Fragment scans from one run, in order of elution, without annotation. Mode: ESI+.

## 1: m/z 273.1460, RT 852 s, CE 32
strong (>30%): 185.0574
medium (5-30%): 67.9348 81.0308 201.8658 202.8735 203.0665 203.8800 218.8680 219.8755 220.8836
weak (<5%): 51.9404 84.9595 183.9104 202.9111 212.9722 227.9744

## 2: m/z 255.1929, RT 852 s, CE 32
strong (>30%): 255.1933
medium (5-30%): 84.9598 213.0099 222.9945
weak (<5%): 80.9475 139.0726 146.9789 164.9873 166.9454 168.9252 182.9994 186.9365 190.9686 194.9988 196.9196 196.9567 208.9782 226.9819 227.0268 231.0201 240.9387 241.0045

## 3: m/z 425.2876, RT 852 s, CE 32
strong (>30%): 425.2906
medium (5-30%): 70.9351 80.9480 171.0642 289.1234 348.7016

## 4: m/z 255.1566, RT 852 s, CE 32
strong (>30%): 84.9598 194.9996 208.9790 213.0114 222.9947 226.9841 241.0054
medium (5-30%): 80.9477 139.0730 146.9790 164.9887 166.9460 168.9262 176.9889 183.0000 186.9363 190.9687 196.9198 196.9574 225.0433 231.0220 240.9389

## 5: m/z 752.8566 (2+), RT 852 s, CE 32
strong (>30%): 439.9171 598.8886
medium (5-30%): 149.5941 252.2434 276.9478 295.8045 302.8022 319.8123 392.7355 397.9027 437.9167 440.9099 526.8270 552.8560 596.8792 599.8877 711.8027 814.7836

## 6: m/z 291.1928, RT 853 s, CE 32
strong (>30%): 218.8682 220.8868 249.1854
medium (5-30%): 72.9377 84.9598 174.1424 176.0822 201.8674 202.8741 208.8848 219.8775 229.0577 259.1195 262.8294 263.8297 276.9438

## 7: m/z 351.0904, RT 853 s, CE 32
strong (>30%): 202.8737 218.8679 304.9431 322.9564 351.0922
medium (5-30%): 80.9477 84.9374 203.8785 219.8763 220.8839 274.9809 286.9274 336.9362 337.1270 340.9661
weak (<5%): 67.9350 84.9596 126.0257 137.1821 201.8674 230.8696 333.1868

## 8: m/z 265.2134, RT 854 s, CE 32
strong (>30%): 72.9376 84.9593 96.9373 146.9740 202.9837 206.8685 208.8831 220.9467 220.9948 224.8797 227.9512 232.9399 232.9955 234.9593 236.9554 251.0111
medium (5-30%): 67.9346 80.9469 102.9481 128.9648

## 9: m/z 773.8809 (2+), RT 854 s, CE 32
strong (>30%): 439.9173 598.8906 599.8902 757.8653 916.8391
medium (5-30%): 291.8072 302.7951 397.9077 405.8689 435.9211 437.9255 440.9213 453.9185 584.9078 594.9002 596.8896 612.8964 743.8755 755.8660 758.8576 771.8532 917.8399

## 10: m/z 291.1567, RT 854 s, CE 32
strong (>30%): 193.1228 218.8676 220.8836 249.1840
medium (5-30%): 72.9366 84.9599 104.0600 176.0802 190.8718 202.8734 208.8829 219.8752 259.1201 276.9439

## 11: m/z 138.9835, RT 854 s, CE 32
strong (>30%): 64.6827

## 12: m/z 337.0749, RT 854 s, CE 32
strong (>30%): 181.0835 337.0767
medium (5-30%): 202.8734 208.8844 218.8676 220.8837 290.9619 308.9687 322.9177
weak (<5%): 181.1199 190.8739

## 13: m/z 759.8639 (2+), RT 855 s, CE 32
strong (>30%): 439.9156 598.8910
medium (5-30%): 291.8046 303.8027 307.8033 377.8820 397.9059 405.8710 435.9195 437.9194 440.9138 453.9353 584.9055 596.8942 597.9067 599.8922 600.8931 612.8932 755.8655 757.8694 759.8572 920.8242

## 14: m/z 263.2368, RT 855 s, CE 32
strong (>30%): 81.0698 95.0856 109.1012 121.1014 245.2264
medium (5-30%): 57.0703 67.0545 84.9600 93.0699 105.0702 107.0851 119.0861 123.1168 133.1010 135.1162 147.1170 149.1327 161.1319 174.9006 175.1486 208.8839 248.9027

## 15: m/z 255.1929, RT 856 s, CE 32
strong (>30%): 84.9598 208.9787 213.0106 222.9939 241.0052
medium (5-30%): 80.9479 139.0732 146.9785 164.9899 166.9453 168.9247 182.9999 186.9366 190.9703 195.0002 196.9199 196.9574 225.0440 226.9835 227.0314 231.0217 240.9395

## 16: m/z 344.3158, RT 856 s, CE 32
strong (>30%): 344.3133
medium (5-30%): 74.0594 88.0757 255.2315 278.9381 284.2936 296.9551
weak (<5%): 57.0693 80.9473 134.0799 202.8723 218.8643 261.3175 290.9702 314.9620 315.8809

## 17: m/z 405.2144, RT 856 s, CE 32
strong (>30%): 373.1874 389.1815 391.1966
medium (5-30%): 80.9478 131.0010 131.0523 158.9942 170.9950 173.0103 174.9898 189.0066 201.0412 230.0498 262.0345 371.1686 405.2155

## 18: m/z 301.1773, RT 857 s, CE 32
strong (>30%): 155.0353 173.0490 175.0435 193.0515 245.0797 269.0255
medium (5-30%): 84.9587 141.0868 142.0925 212.1359 218.8647 253.8589 254.8388 272.8518 287.8617

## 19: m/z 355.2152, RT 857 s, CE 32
strong (>30%): 337.2052 355.2126
medium (5-30%): 73.0472 84.9607 273.2667 319.2014 341.2352

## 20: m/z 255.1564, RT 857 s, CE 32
strong (>30%): 84.9598 195.0003 208.9785 213.0097 222.9946 226.9817 241.0051
medium (5-30%): 80.9478 102.9701 139.0730 146.9791 164.9896 168.9250 183.0000 183.9122 190.9703 196.9200 196.9573 203.9393 227.0259 231.0223 240.9397

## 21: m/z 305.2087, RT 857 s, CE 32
strong (>30%): 202.8732 218.8686 219.8736 220.8840
medium (5-30%): 51.9403 67.9350 84.9378 84.9596 102.9475 201.8651 203.8800 216.8889 217.8607 221.8842 232.8817 234.8992 242.9040 258.8452 276.8543 276.9426 290.9624
weak (<5%): 204.8827

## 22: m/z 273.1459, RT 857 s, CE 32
strong (>30%): 67.9352 185.0564 202.8740 218.8691 219.8743 220.8841
medium (5-30%): 51.9405 81.0311 84.9375 84.9599 182.9373 183.9150 201.8630 202.9117 203.8812 212.9732 220.9330 221.8853 227.9738 232.8796 234.8985 258.8997

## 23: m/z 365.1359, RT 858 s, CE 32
strong (>30%): 336.9330 365.1333
medium (5-30%): 80.9475 202.8724 218.8679 220.8815 318.9208
weak (<5%): 337.9287

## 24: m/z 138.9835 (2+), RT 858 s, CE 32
strong (>30%): 56.2476 60.4046 82.3577 148.8464 236.5953

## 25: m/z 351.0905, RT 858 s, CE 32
strong (>30%): 202.8725 220.8837 304.9443 322.9576 351.0898
medium (5-30%): 80.9476 139.0153 203.8809 218.8672 274.9790 337.1263
weak (<5%): 200.8590 201.8663 219.8766 230.8674 258.8619 315.1911

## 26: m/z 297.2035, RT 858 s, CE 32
strong (>30%): 253.8651 265.1765 281.0498 283.0304 297.2051
medium (5-30%): 72.9377 73.0471 84.9378 84.9601 91.0550 109.1004 137.1342 142.9407 225.0439 265.0167 267.0008 268.8222 283.9176 284.0314 285.0452

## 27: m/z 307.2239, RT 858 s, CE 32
strong (>30%): 307.2284
medium (5-30%): 80.9481 220.8859 222.8836 278.8499 302.8091
weak (<5%): 72.9375 84.9603 99.9998 152.8342 202.8722 204.8725 218.8680 221.8832 235.8803 260.8406

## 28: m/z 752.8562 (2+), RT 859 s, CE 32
strong (>30%): 439.9142 598.8882
medium (5-30%): 120.0288 215.8829 291.8062 397.9031 405.8820 435.9224 440.9190 552.8535 599.8912 612.8880 711.8243 757.8387

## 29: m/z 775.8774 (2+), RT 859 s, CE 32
strong (>30%): 439.9146 598.8919 599.8906 757.8726
medium (5-30%): 291.8018 397.9056 405.8834 435.9276 437.9257 440.9226 453.9166 584.9073 596.8986 597.8933 600.8932 612.8854 758.8649 759.8494 761.8597 916.8254 919.8234 920.8309

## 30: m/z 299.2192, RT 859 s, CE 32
strong (>30%): 299.2198
weak (<5%): 255.8629 285.0271

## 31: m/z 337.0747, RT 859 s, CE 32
strong (>30%): 202.8732 208.8851 218.8675 220.8853 279.0584 290.9643 308.9777
medium (5-30%): 91.0540 92.0578 190.8748 201.8685 219.8772 234.9035 235.0657 253.0795 258.8698 297.0696 308.9062 322.9250

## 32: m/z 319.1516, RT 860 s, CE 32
strong (>30%): 91.0543 319.1513
medium (5-30%): 115.0727 155.0317 173.0412 202.8737 218.8680 220.8841 263.0875 304.9426
weak (<5%): 51.9404 67.9349 84.9377 201.8658 203.8798 216.8895 219.8736 221.8855 232.8771 234.9014

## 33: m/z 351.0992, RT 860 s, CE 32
strong (>30%): 91.0543 202.8735 218.8689 220.8846 304.9420 319.1515 322.9572
medium (5-30%): 80.9480 200.8540 201.8656 203.8772 258.8642 274.9791 286.9352 302.7971 305.9439 323.9568 336.9367

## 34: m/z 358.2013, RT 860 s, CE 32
strong (>30%): 269.2474
medium (5-30%): 91.0540 141.8133
weak (<5%): 71.0853 80.9483 291.9567

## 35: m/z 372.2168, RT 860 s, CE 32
strong (>30%): 60.0810 283.2631
medium (5-30%): 80.9480 241.1157 323.9555

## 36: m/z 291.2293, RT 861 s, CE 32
strong (>30%): 291.2330
weak (<5%): 72.9376 79.0315 84.9606 176.0822 190.8757 202.8735 203.8808 208.8873 218.8663 219.8746 220.8865 249.1852 259.1211 261.8501 262.8279 263.8270 276.9489

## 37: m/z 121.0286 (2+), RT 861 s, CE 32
strong (>30%): 88.9532 104.9482 106.9639
medium (5-30%): 57.9353 58.9428 74.9376 75.9455 91.9405 92.9484 116.9623
weak (<5%): 89.9064 89.9615 107.9713 108.9427 118.9641 121.0278 122.9585

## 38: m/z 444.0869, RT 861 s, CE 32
strong (>30%): 91.0543 221.9608 278.0242
medium (5-30%): 80.9482 98.0444 105.0331 113.9472 134.1585 219.0588 239.9751

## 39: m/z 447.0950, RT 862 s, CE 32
strong (>30%): 91.0548
medium (5-30%): 80.9482 444.7578

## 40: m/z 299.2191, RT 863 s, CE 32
strong (>30%): 299.2173
medium (5-30%): 84.9604 95.0847 253.8498 254.8526 255.8612 270.8156 271.8590 283.0438 285.0240 285.8569

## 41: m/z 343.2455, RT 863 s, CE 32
strong (>30%): 343.2469
medium (5-30%): 284.2664
weak (<5%): 71.0859 149.0248 231.0050 240.2342 283.2640 302.7717

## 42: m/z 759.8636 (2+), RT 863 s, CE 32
strong (>30%): 439.9143 598.8915 599.8920
medium (5-30%): 291.8076 307.8029 331.8038 397.9044 405.8745 423.8897 435.9229 437.9225 440.9176 453.9273 584.9028 596.8987 597.9056 600.8911 612.9033 755.8663 757.8694 759.8749 920.8406

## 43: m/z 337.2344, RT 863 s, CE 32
strong (>30%): 202.8742 218.8668 220.8827 290.9620 308.9027 308.9721
medium (5-30%): 67.9350 80.9483 161.1357 190.8760 201.8655 203.8790 208.8850 216.8912 219.8714 230.8670 234.9025 248.8836 253.0764 258.8629 301.2154 322.9187

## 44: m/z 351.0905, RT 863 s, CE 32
strong (>30%): 304.9419 322.9561 351.0917
medium (5-30%): 84.9599 202.8739 216.8909 218.8687 220.8835 274.9796
weak (<5%): 51.9405 139.0165 201.8639 203.8817 219.8734 230.8701 232.8823 234.8957 258.8626 336.9296

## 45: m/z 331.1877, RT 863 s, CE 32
strong (>30%): 98.9846 275.1270
medium (5-30%): 80.9476 84.9600 105.9661 174.9952

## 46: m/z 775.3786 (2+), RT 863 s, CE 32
strong (>30%): 439.9167 598.8918 599.8924 757.8701
medium (5-30%): 397.8989 405.8793 437.9163 440.9131 453.9246 584.9020 596.8998 600.9027 612.8882 743.8768 755.8672 758.8500 759.8616 771.8466 916.8483 917.8156 918.8397 920.8199

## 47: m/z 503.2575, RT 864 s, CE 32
strong (>30%): 80.9490 180.0150 273.0571 410.2166 503.2636
medium (5-30%): 100.9556 101.1191 129.0714 152.0175 348.4245

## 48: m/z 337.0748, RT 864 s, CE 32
strong (>30%): 202.8733 218.8683 220.8850 290.9561 308.9647
medium (5-30%): 80.9471 81.0687 190.8719 201.8648 208.8820 219.8746 230.8670 234.8968 242.9009 258.8607 279.0510 297.0611 301.2101 308.8899 309.0362 319.2241 322.9124

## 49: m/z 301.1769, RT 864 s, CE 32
strong (>30%): 301.1407

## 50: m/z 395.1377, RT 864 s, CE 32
strong (>30%): 235.0645 253.0749 279.0540 297.0643 363.1111
medium (5-30%): 131.0379 149.0490 160.9925 179.0014 217.0542 261.0425 271.0849 293.0679 311.0820 381.1229
weak (<5%): 56.9651 80.9478 84.9595 113.0270 197.0117 278.9838 363.2160

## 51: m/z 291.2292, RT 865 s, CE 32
strong (>30%): 218.8680 220.8848 249.1859 291.2262
medium (5-30%): 51.9403 67.9348 72.9374 84.9592 102.9492 131.0000 159.9988 176.0811 202.8737 206.8686 208.8847 219.8756 235.0259 259.1162 262.8262 263.8285 273.1620 276.9470

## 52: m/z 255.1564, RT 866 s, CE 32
strong (>30%): 84.9598 208.9787 213.0102 222.9945 241.0061
medium (5-30%): 80.9482 139.0741 146.9793 164.9880 168.9250 176.9891 183.0005 186.9365 190.9682 194.9992 196.9217 196.9574 226.9847 231.0222 240.9391 241.0496 255.1587

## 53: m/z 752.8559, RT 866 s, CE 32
strong (>30%): 82.9453 279.8029 302.7864 416.2806 439.9162 598.9048

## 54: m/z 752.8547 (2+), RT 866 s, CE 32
strong (>30%): 416.2781 439.9174 598.8907 599.8943
medium (5-30%): 291.8088 297.8153 302.7960 307.8089 380.7375 397.9055 437.9223 440.9197 453.9223 508.8329 526.8428 552.8596 584.8939 612.8688 656.5331 711.8518 757.8618 758.8870

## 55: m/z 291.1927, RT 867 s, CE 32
strong (>30%): 176.0810 218.8672 219.8753 220.8839 249.1858
medium (5-30%): 84.9598 88.9707 201.8653 202.8722 208.8844 259.1141 259.7682 262.8264 263.8299 276.9460 277.8409

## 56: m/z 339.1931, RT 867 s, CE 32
strong (>30%): 202.8742 218.8660 220.8797 302.7886 304.9379 310.9334 322.9473 328.9393

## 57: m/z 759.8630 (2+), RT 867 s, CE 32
strong (>30%): 439.9148 598.8905 599.8944
medium (5-30%): 279.8065 291.8045 307.8025 309.8185 377.8782 397.9052 405.8749 423.8806 435.9198 437.9165 440.9156 453.9285 584.9043 596.8965 600.8923 612.8978 757.8663 759.8732 920.8301

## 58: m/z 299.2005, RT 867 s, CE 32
strong (>30%): 159.0805 215.1431 281.1897
medium (5-30%): 81.0701 97.0647 105.0704 109.0647 117.0703 121.0648 131.0859 133.0639 145.0647 147.0807 169.1019 183.1181 191.1440 197.0957 203.1433 211.1108 225.1292 253.1948 285.0280

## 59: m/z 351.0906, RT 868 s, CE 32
strong (>30%): 218.8687 322.9575 351.0905
medium (5-30%): 67.9349 201.8674 202.8736 220.8838 230.8636 274.9792 304.9422
weak (<5%): 80.9477 139.0149 184.8633 203.8797 219.8730 234.9012 258.8600 286.9326 336.9456 340.9649

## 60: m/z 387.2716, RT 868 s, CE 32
strong (>30%): 373.1576 387.2748
medium (5-30%): 80.9480 82.9452 337.2061 355.1571 355.2279
weak (<5%): 179.1328 229.0884 247.0997 265.1093 274.2328 302.8350

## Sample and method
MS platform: Thermo Q Exactive HF-X Orbitrap
Study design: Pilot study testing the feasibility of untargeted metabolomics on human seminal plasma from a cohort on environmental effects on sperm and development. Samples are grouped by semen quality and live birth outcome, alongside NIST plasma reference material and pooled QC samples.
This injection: run type: pooled QC; chromatography: Reversed phase; Acquity UPLC HSS T3 C18 (100 x 2.1mm, 1.8um); material: Seminal plasma
Project: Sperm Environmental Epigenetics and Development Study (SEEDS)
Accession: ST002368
